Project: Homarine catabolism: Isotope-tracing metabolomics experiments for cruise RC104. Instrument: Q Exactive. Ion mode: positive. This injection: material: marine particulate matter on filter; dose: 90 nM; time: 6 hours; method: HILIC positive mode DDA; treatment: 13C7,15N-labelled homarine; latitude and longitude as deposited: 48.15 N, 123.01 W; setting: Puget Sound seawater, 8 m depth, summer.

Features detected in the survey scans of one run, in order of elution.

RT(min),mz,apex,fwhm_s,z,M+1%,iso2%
8.97,308.1852,7.7e3,10,-,-,-
8.99,165.0579,2.4e4,18,-,-,-
8.99,200.9333,1.1e4,56,-,-,-
8.99,91.1234,9.2e3,60,-,-,-
8.99,173.1283,9.0e3,45,-,-,-
8.99,206.1021,8.2e3,23,-,-,-
8.99,103.0505,8.2e3,20,-,-,-
8.99,120.0656,7.9e3,17,-,-,-
9.01,180.1017,4.8e4,19,1,12,-
9.01,396.3944,1.2e4,91,-,-,-
9.01,464.3001,1.1e4,32,-,-,-
9.01,126.0526,1.1e4,38,-,-,-
9.01,84.0813,8.3e3,46,-,-,-
9.01,149.1284,6.9e3,31,-,-,-
9.01,288.2893,6.5e3,68,-,-,-
9.03,246.9924,9.9e3,37,-,-,-
9.03,312.2293,8.8e3,60,-,-,-
9.03,138.0661,6.5e3,51,-,-,-
9.06,112.0997,2.6e4,19,-,-,-
9.06,299.8838,1.6e4,55,-,-,-
9.06,633.7748,1.5e4,11,-,-,-
9.06,317.8429,1.3e4,35,-,-,-
9.06,608.7006,1.1e4,19,-,-,-
9.06,438.7829,8.1e3,10,-,-,-
9.06,143.0395,7.9e3,83,-,-,-
9.08,241.9597,3.2e4,52,-,-,-
9.08,605.7434,2.3e4,14,-,-,-
9.08,312.8875,2.0e4,18,-,-,-
9.08,397.7565,1.8e4,35,-,-,-
9.08,399.7543,1.7e4,19,-,-,-
9.08,436.2690,1.6e4,41,-,-,-
9.08,607.7413,1.6e4,15,-,-,-
9.08,238.0932,1.4e4,37,-,-,-
9.08,612.6966,1.3e4,15,-,-,-
9.08,395.7585,1.3e4,23,-,-,-
9.08,166.0861,1.2e4,21,-,-,-
9.08,338.9208,9.5e3,21,-,-,-
9.08,506.7930,9.2e3,21,-,-,-
9.08,297.8858,9.0e3,52,-,-,-
9.08,638.7300,8.1e3,26,-,-,-
9.08,631.7764,7.9e3,24,-,-,-
9.08,343.8762,7.5e3,37,-,-,-
9.08,308.8915,6.4e3,14,-,-,-
9.08,150.0266,6.3e3,19,-,-,-
9.11,310.8895,2.1e4,16,-,-,-
9.11,603.7454,1.6e4,17,-,-,-
9.11,340.9188,7.8e3,32,-,-,-
9.13,186.0422,3.1e4,45,-,-,-
9.13,114.9867,2.3e4,24,-,-,-
9.13,610.6989,1.3e4,19,-,-,-
9.13,315.8450,1.1e4,26,-,-,-
9.13,513.7463,6.5e3,19,-,-,-
9.13,314.8854,6.4e3,11,-,-,-
9.13,118.1227,6.2e3,18,-,-,-
9.15,130.0863,5.2e4,169,-,-,-
9.15,116.9846,2.6e4,22,-,-,-
9.15,114.1045,8.8e3,117,-,-,-
9.15,445.7362,8.6e3,36,-,-,-
9.15,423.7896,7.6e3,23,-,-,-
9.15,511.7483,7.2e3,24,-,-,-
9.15,601.7474,7.2e3,15,-,-,-
9.15,332.9477,6.9e3,32,-,-,-
9.17,425.7876,1.0e4,44,-,-,-
9.17,341.8303,8.9e3,44,-,-,-
9.17,228.2068,6.4e3,11,-,-,-
9.19,248.9903,1.1e4,64,-,-,-
9.19,301.8817,8.4e3,54,-,-,-
9.19,339.8323,8.3e3,47,-,-,-
9.22,275.1751,6.9e3,27,-,-,-
9.22,109.1014,6.8e3,81,-,-,-
9.22,320.8004,6.1e3,12,-,-,-
9.24,140.0375,1.5e4,31,-,-,-
9.24,153.0657,1.1e4,22,-,-,-
9.24,154.1338,9.4e3,19,-,-,-
9.24,427.7855,8.5e3,40,-,-,-
9.24,346.7856,8.2e3,45,-,-,-
9.26,198.1236,3.1e4,18,-,-,-
9.26,358.2695,1.7e4,21,-,-,-
9.26,416.2637,1.1e4,51,-,-,-
9.26,442.1915,8.6e3,36,-,-,-
9.26,237.1958,6.7e3,13,-,-,-
9.29,414.1965,1.2e4,11,-,-,-
9.29,551.9945,7.4e3,28,-,-,-
9.29,98.0798,7.2e3,45,-,-,-
9.29,476.7251,7.1e3,26,-,-,-
9.29,89.0602,6.7e3,27,-,-,-
9.31,336.3256,1.3e4,124,-,-,-
9.31,443.7382,9.1e3,40,-,-,-
9.31,521.3580,8.9e3,83,-,-,-
9.33,298.0307,6.8e3,43,-,-,-
9.33,113.0711,6.7e3,14,-,-,-
9.33,195.1227,6.6e3,52,-,-,-
9.38,226.1072,1.3e4,74,-,-,-
9.38,309.8718,1.0e4,59,-,-,-
9.38,228.9809,8.9e3,42,-,-,-
9.38,217.1181,6.3e3,46,-,-,-
9.40,202.9313,1.1e4,48,-,-,-
9.40,547.9987,8.7e3,27,-,-,-
9.40,77.0392,7.5e3,55,-,-,-
9.40,344.7878,7.4e3,24,-,-,-
